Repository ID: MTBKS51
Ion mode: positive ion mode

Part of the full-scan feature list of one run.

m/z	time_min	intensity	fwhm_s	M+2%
736.509	17.23	6.6e1	7	-
371.266	17.23	6.5e1	7	-
710.629	17.23	5.9e1	4	-
716.675	17.23	5.6e1	3	-
584.590	17.23	5.4e1	12	-
291.246	17.23	5.2e1	6	-
556.566	17.23	4.9e1	10	-
611.159	17.23	4.4e1	6	-
624.608	17.23	1.3e2	4	-
643.540	17.23	1.1e2	10	-
502.408	17.23	1.0e2	16	-
415.292	17.23	1.0e2	11	-
417.303	17.23	7.8e1	5	-
426.390	17.23	7.2e1	19	-
355.278	17.23	4.9e1	14	-
813.635	17.23	3.9e1	5	-
519.434	17.24	1.3e2	4	-
633.580	17.24	1.2e2	16	-
581.558	17.24	1.2e2	26	-
587.497	17.24	1.1e2	8	-
746.550	17.24	1.1e2	4	-
481.427	17.24	1.1e2	6	-
661.611	17.24	1.0e2	4	-
502.417	17.24	9.4e1	5	-
423.339	17.24	9.3e1	17	-
437.369	17.24	9.0e1	4	-
569.568	17.24	6.5e1	5	-
354.279	17.24	6.2e1	13	-
584.475	17.25	1.4e2	12	-
565.526	17.25	1.3e2	3	-
567.534	17.25	1.2e2	8	-
451.381	17.25	1.2e2	15	-
678.654	17.25	1.1e2	6	-
489.395	17.25	1.1e2	10	-
516.425	17.25	1.0e2	7	-
488.388	17.25	9.9e1	9	-
380.314	17.25	9.7e1	6	-
405.306	17.25	9.1e1	58	-
568.455	17.25	8.9e1	5	-
541.531	17.25	6.4e1	5	-
691.649	17.25	5.3e1	5	-
367.305	17.25	4.7e1	11	-
349.281	17.25	4.4e1	3	-
377.307	17.25	4.3e1	12	-
526.508	17.26	1.4e2	12	-
612.505	17.26	1.3e2	7	-
589.516	17.26	1.3e2	13	-
507.444	17.26	1.2e2	2	-
273.161	17.26	1.1e2	23	-
553.531	17.26	1.1e2	5	-
617.550	17.26	9.0e1	4	-
726.618	17.26	9.0e1	5	-
707.476	17.26	7.8e1	7	-
665.644	17.26	7.3e1	6	-
638.523	17.26	6.5e1	4	-
714.652	17.26	6.2e1	3	-
511.376	17.26	6.0e1	8	-
215.123	17.26	5.3e1	18	-
491.415	17.27	1.2e2	17	-
463.382	17.27	1.1e2	15	-
462.386	17.27	8.9e1	15	-
313.227	17.27	7.6e1	8	-
514.412	17.27	7.5e1	8	-
229.136	17.27	5.0e1	8	-
693.684	17.27	4.7e1	5	-
619.555	17.28	1.3e2	5	-
503.398	17.28	1.3e2	4	-
559.472	17.28	1.2e2	10	-
366.310	17.28	1.2e2	33	-
545.455	17.28	1.1e2	15	-
631.571	17.28	9.6e1	4	-
457.339	17.28	6.3e1	15	-
403.287	17.28	5.3e1	6	-
427.388	17.28	4.8e1	7	-
443.323	17.28	1.1e2	36	-
408.347	17.28	9.5e1	23	-
706.681	17.28	8.5e1	12	-
688.171	17.28	8.4e1	9	-
685.579	17.28	8.1e1	5	-
470.447	17.28	6.8e1	4	-
639.626	17.28	5.6e1	5	-
612.514	17.29	1.4e2	9	-
466.412	17.29	1.3e2	11	-
553.523	17.29	1.3e2	19	-
461.365	17.29	1.1e2	95	-
598.495	17.29	1.1e2	6	-
585.476	17.29	1.1e2	8	-
623.602	17.29	1.1e2	13	-
511.478	17.29	1.0e2	3	-
515.409	17.29	9.4e1	15	-
624.506	17.29	6.7e1	6	-
724.639	17.29	6.5e1	7	-
577.379	17.29	6.5e1	7	-
754.650	17.29	6.4e1	6	-
800.610	17.29	5.4e1	4	-
674.626	17.30	1.3e2	22	-
505.425	17.30	1.2e2	14	-
668.581	17.30	1.2e2	4	-
497.467	17.30	8.3e1	4	-
619.429	17.30	6.5e1	5	-
689.165	17.30	4.6e1	4	-
650.622	17.31	1.4e2	3	-
407.323	17.31	1.1e2	41	-
704.669	17.31	9.2e1	4	-
597.594	17.31	8.4e1	22	-
313.231	17.31	6.7e1	5	-
435.352	17.31	6.7e1	6	-
661.481	17.31	6.6e1	11	-
694.693	17.31	5.4e1	5	-
698.582	17.32	1.1e2	10	-
498.481	17.32	9.0e1	12	-
659.600	17.32	7.4e1	5	-
406.322	17.32	6.2e1	12	-
368.302	17.32	5.8e1	4	-
456.434	17.33	6.3e1	3	-
718.687	17.33	5.3e1	4	-
398.350	17.33	4.1e1	5	-
699.564	17.34	1.3e2	9	-
466.419	17.34	1.3e2	6	-
487.364	17.34	1.2e2	4	-
567.552	17.34	1.0e2	4	-
672.617	17.34	1.0e2	5	-
501.395	17.34	9.7e1	10	-
383.320	17.34	7.4e1	28	-
718.673	17.34	6.8e1	6	-
750.507	17.34	6.7e1	9	-
559.464	17.34	1.3e2	7	-
575.507	17.34	1.3e2	7	-
598.506	17.34	1.3e2	3	-
696.598	17.34	1.2e2	8	-
512.497	17.34	1.2e2	24	-
443.326	17.34	1.0e2	10	-
450.390	17.34	1.0e2	5	-
541.534	17.34	7.1e1	9	-
898.715	17.34	5.7e1	4	-
514.518	17.34	5.1e1	8	-
765.501	17.34	4.7e1	3	-
609.583	17.35	1.3e2	6	-
658.595	17.35	1.0e2	4	-
627.528	17.35	1.0e2	3	-
394.331	17.35	8.6e1	6	-
693.475	17.35	8.0e1	3	-
660.474	17.35	7.2e1	5	-
553.429	17.35	7.0e1	4	-
500.392	17.35	6.4e1	8	-
684.588	17.36	1.3e2	7	-
664.642	17.36	1.2e2	6	-
527.416	17.36	1.1e2	14	-
479.416	17.36	1.1e2	12	-
477.400	17.36	1.1e2	19	-
712.609	17.36	1.0e2	4	-
688.516	17.36	9.8e1	4	-
439.379	17.36	9.7e1	33	-
612.144	17.36	8.2e1	3	-
486.380	17.36	6.9e1	12	-
689.637	17.36	6.1e1	16	-
918.679	17.36	5.8e1	5	-
427.376	17.36	5.4e1	5	-
782.658	17.36	5.3e1	5	-
527.526	17.36	4.9e1	4	-
999.254	17.36	4.9e1	5	-
336.280	17.36	4.3e1	6	-
791.578	17.36	4.3e1	4	-
430.310	17.36	3.6e1	12	-
904.660	17.37	1.1e2	7	-
450.383	17.37	1.0e2	9	-
909.615	17.37	9.3e1	6	-
583.462	17.37	9.1e1	4	-
380.314	17.37	8.7e1	8	-
746.543	17.37	8.6e1	15	-
555.547	17.37	7.6e1	6	-
730.681	17.37	5.5e1	4	-
954.648	17.37	5.4e1	4	-
349.283	17.37	4.9e1	9	-
525.386	17.37	4.9e1	5	-
539.403	17.37	4.8e1	5	-
528.531	17.37	4.0e1	6	-
557.450	17.38	1.3e2	5	-
491.415	17.38	1.2e2	5	-
865.604	17.38	9.9e1	7	-
474.378	17.38	6.9e1	6	-
790.592	17.38	6.7e1	5	-
832.206	17.38	6.6e1	10	-
758.562	17.38	6.1e1	2	-
633.464	17.38	5.7e1	6	-
322.289	17.38	5.5e1	16	-
658.589	17.39	1.3e2	4	-
335.271	17.39	1.2e2	24	-
545.454	17.39	1.1e2	6	-
663.619	17.39	9.5e1	5	-
395.325	17.39	8.9e1	38	-
686.630	17.39	8.1e1	4	-
702.652	17.39	7.8e1	9	-
716.530	17.39	7.5e1	12	-
898.728	17.39	5.3e1	6	-
676.628	17.39	1.3e2	5	-
666.647	17.39	8.8e1	5	-
583.573	17.39	7.9e1	4	-
460.360	17.39	7.6e1	11	-
611.609	17.39	6.7e1	3	-
